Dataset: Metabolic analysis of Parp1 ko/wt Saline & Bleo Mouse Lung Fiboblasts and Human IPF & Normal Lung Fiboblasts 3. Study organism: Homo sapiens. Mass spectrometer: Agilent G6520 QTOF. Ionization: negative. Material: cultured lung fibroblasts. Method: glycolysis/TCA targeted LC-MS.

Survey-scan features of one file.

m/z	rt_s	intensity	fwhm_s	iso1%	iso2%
116.073	1970	5.6e2	7	-	-
299.002	1972	7.1e2	12	-	-
347.010	1972	6.4e2	21	-	-
180.997	1972	5.5e2	14	-	-
271.153	1973	5.0e2	16	-	-
249.974	1974	6.5e2	73	-	-
269.247	1974	4.8e2	13	-	-
780.026	1975	1.1e3	137	-	-
174.956	1975	7.3e2	20	-	-
236.181	1975	5.0e2	8	-	-
174.989	1976	8.1e2	32	-	-
856.978	1977	1.2e3	152	-	-
176.988	1977	1.2e3	23	-	-
1046.006	1978	9.6e2	76	-	-
796.020	1978	8.0e2	38	-	-
983.229	1978	6.8e2	11	-	-
357.927	1978	6.6e2	11	-	-
305.016	1978	6.4e2	14	-	-
897.018	1978	6.1e2	37	-	-
234.924	1978	5.8e2	16	-	-
449.097	1978	4.8e2	16	-	-
1008.003	1979	1.2e3	121	33	-
417.073	1979	9.0e2	100	-	-
1034.990	1979	7.1e2	102	-	-
173.955	1979	6.7e2	5	-	-
357.933	1979	5.9e2	22	-	-
858.974	1979	5.5e2	6	-	-
152.933	1979	5.5e2	31	-	-
299.000	1980	6.3e2	7	-	-
234.000	1980	5.9e2	13	-	-
332.919	1980	5.0e2	8	-	-
263.049	1981	1.2e3	7	-	-
146.026	1981	5.2e2	11	-	-
209.933	1982	8.8e2	25	-	-
263.053	1983	1.1e3	41	-	-
325.016	1983	6.9e2	27	-	-
130.086	1983	5.2e2	8	-	-
293.177	1984	7.3e2	32	-	-
269.243	1984	6.1e2	10	-	-
173.958	1984	5.1e2	8	-	-
715.973	1986	6.0e2	27	-	-
265.146	1987	6.2e2	27	-	-
274.052	1987	5.8e2	21	-	-
311.169	1987	5.3e2	19	-	-
796.014	1988	5.6e2	21	-	-
248.044	1989	1.1e3	44	-	-
603.958	1989	7.6e2	93	-	-
223.021	1989	6.1e2	16	-	-
262.059	1989	5.9e2	4	-	-
332.913	1989	5.7e2	60	-	-
271.085	1990	8.4e2	44	-	-
257.925	1990	7.1e2	19	-	-
757.977	1990	5.4e2	80	-	-
195.030	1991	7.8e2	8	-	-
185.152	1991	5.0e2	40	-	-
183.004	1991	5.0e2	20	-	-
234.921	1992	7.2e2	18	-	-
150.930	1992	7.1e2	10	-	-
725.521	1992	5.2e2	11	-	-
330.918	1993	1.1e3	90	-	-
176.989	1993	7.7e2	9	-	-
235.179	1995	1.0e3	79	-	-
897.022	1995	5.7e2	25	-	-
138.019	1995	5.5e2	34	-	-
357.927	1995	5.0e2	7	-	-
325.186	1996	4.7e2	13	-	-
305.018	1997	8.2e2	22	-	-
284.268	1998	1.2e3	20	-	-
828.987	1998	6.1e2	63	-	-
314.906	2000	6.6e2	35	-	-
174.952	2000	5.8e2	13	-	-
293.177	2001	7.0e2	34	-	-
199.168	2001	6.5e2	12	-	-
884.003	2002	8.0e2	46	-	-
299.001	2002	7.8e2	15	-	-
271.080	2002	5.3e2	13	-	-
989.011	2002	4.9e2	14	-	-
176.985	2003	1.0e3	15	-	-
325.015	2003	7.6e2	5	-	-
1080.011	2003	4.9e2	79	-	-
347.011	2004	4.8e2	27	-	-
129.091	2006	1.0e3	55	-	-
288.911	2006	9.8e2	14	-	-
1006.978	2006	6.1e2	33	-	-
209.933	2007	6.6e2	36	-	-
199.170	2007	6.4e2	19	-	-
272.883	2007	5.8e2	31	-	-
271.157	2007	5.7e2	11	-	-
223.021	2007	5.5e2	40	-	-
183.004	2009	4.8e2	38	-	-
481.963	2009	4.7e2	52	-	-
299.003	2010	8.2e2	10	-	-
1040.319	2010	6.1e2	10	-	-
305.014	2010	5.8e2	9	-	-
274.048	2011	6.4e2	11	-	-
234.923	2012	6.9e2	8	-	-
249.974	2012	6.6e2	41	-	-
209.937	2012	5.6e2	11	-	-
960.971	2012	4.8e2	10	-	-
174.952	2013	8.3e2	11	-	-
116.072	2013	6.1e2	11	-	-
150.933	2013	5.7e2	24	-	-
311.167	2013	5.6e2	13	-	-
941.002	2015	1.1e3	51	-	-
174.989	2015	9.3e2	27	-	-
357.930	2015	5.4e2	10	-	-
262.063	2016	7.0e2	12	-	-
314.902	2016	5.8e2	8	-	-
593.981	2016	4.9e2	34	-	-
130.087	2017	5.9e2	36	-	-
257.927	2017	5.2e2	26	-	-
269.243	2018	8.1e2	7	-	-
138.017	2018	7.7e2	6	-	-
293.179	2018	7.3e2	6	-	-
259.918	2018	5.1e2	19	-	-
271.157	2018	4.8e2	10	-	-
176.990	2019	8.5e2	15	-	-
177.039	2019	7.5e2	81	-	-
968.995	2020	6.6e2	29	-	-
181.000	2020	5.7e2	13	-	-
608.100	2020	5.4e2	45	-	-
780.025	2021	8.3e2	37	-	-
209.065	2021	5.7e2	12	-	-
365.028	2021	5.3e2	27	-	-
174.955	2023	7.1e2	33	-	-
357.927	2023	5.4e2	13	-	-
250.039	2023	4.9e2	22	-	-
152.933	2024	5.1e2	9	-	-
325.016	2025	8.5e2	40	-	-
1006.986	2025	5.2e2	12	-	-
225.076	2025	5.1e2	10	-	-
234.001	2025	4.9e2	14	-	-
121.033	2025	9.5e2	7	-	-
796.023	2025	7.2e2	42	-	-
116.970	2026	1.1e3	67	-	-
136.935	2027	5.7e2	21	-	-
298.997	2028	7.4e2	6	-	-
271.155	2028	5.4e2	9	-	-
211.068	2028	5.0e2	5	-	-
314.911	2029	5.3e2	12	-	-
262.061	2030	5.3e2	13	-	-
984.990	2030	4.7e2	10	-	-
174.988	2031	7.3e2	17	-	-
234.005	2031	5.6e2	7	-	-
271.082	2031	5.2e2	21	-	-
693.972	2032	7.4e2	54	-	-
897.015	2032	6.5e2	49	-	-
856.985	2034	1.2e3	9	-	-
152.935	2034	6.2e2	15	-	-
999.015	2035	6.4e2	48	-	-
305.018	2037	7.7e2	37	-	-
469.941	2037	4.9e2	28	-	-
332.911	2038	7.0e2	9	-	-
263.051	2039	1.0e3	41	-	-
211.063	2039	4.8e2	14	-	-
969.004	2040	7.4e2	18	-	-
129.091	2042	8.0e2	15	-	-
271.152	2042	5.7e2	10	-	-
274.051	2043	7.8e2	11	-	-
136.936	2043	6.4e2	22	-	-
271.088	2043	6.3e2	6	-	-
130.087	2043	6.1e2	27	-	-
195.031	2043	4.9e2	6	-	-
233.921	2044	7.6e2	26	-	-
209.064	2044	5.8e2	10	-	-
336.898	2045	8.7e2	103	-	-
250.038	2045	6.2e2	24	-	-
593.976	2045	5.0e2	34	-	-
183.003	2045	5.0e2	13	-	-
281.245	2046	1.1e3	29	-	-
174.990	2046	7.2e2	15	-	-
116.972	2047	9.4e2	27	-	-
1005.001	2047	5.0e2	10	-	-
136.891	2048	7.8e2	46	-	-
225.079	2048	5.8e2	40	-	-
271.158	2048	4.8e2	6	-	-
258.984	2048	4.7e2	7	-	-
1010.023	2048	4.7e2	42	-	-
1008.002	2049	1.2e3	70	-	-
223.019	2049	5.5e2	20	-	-
339.028	2049	5.2e2	21	-	-
121.033	2050	7.2e2	7	-	-
257.925	2051	5.5e2	12	-	-
293.175	2052	6.8e2	19	-	-
265.147	2052	5.2e2	23	-	-
271.084	2053	7.0e2	27	-	-
234.922	2053	5.7e2	44	-	-
1036.070	2054	7.0e2	46	-	-
757.983	2054	5.4e2	13	-	-
984.997	2055	5.7e2	39	-	-
311.168	2055	5.3e2	11	-	-
828.982	2055	4.9e2	11	-	-
330.917	2056	1.1e3	30	33	-
715.973	2056	6.8e2	61	-	-
150.933	2056	5.5e2	36	-	-
981.694	2057	8.6e2	7	-	-
884.008	2057	7.1e2	64	-	-
709.937	2057	5.8e2	32	-	-
314.907	2057	5.7e2	23	-	-
312.907	2058	1.1e3	41	-	-
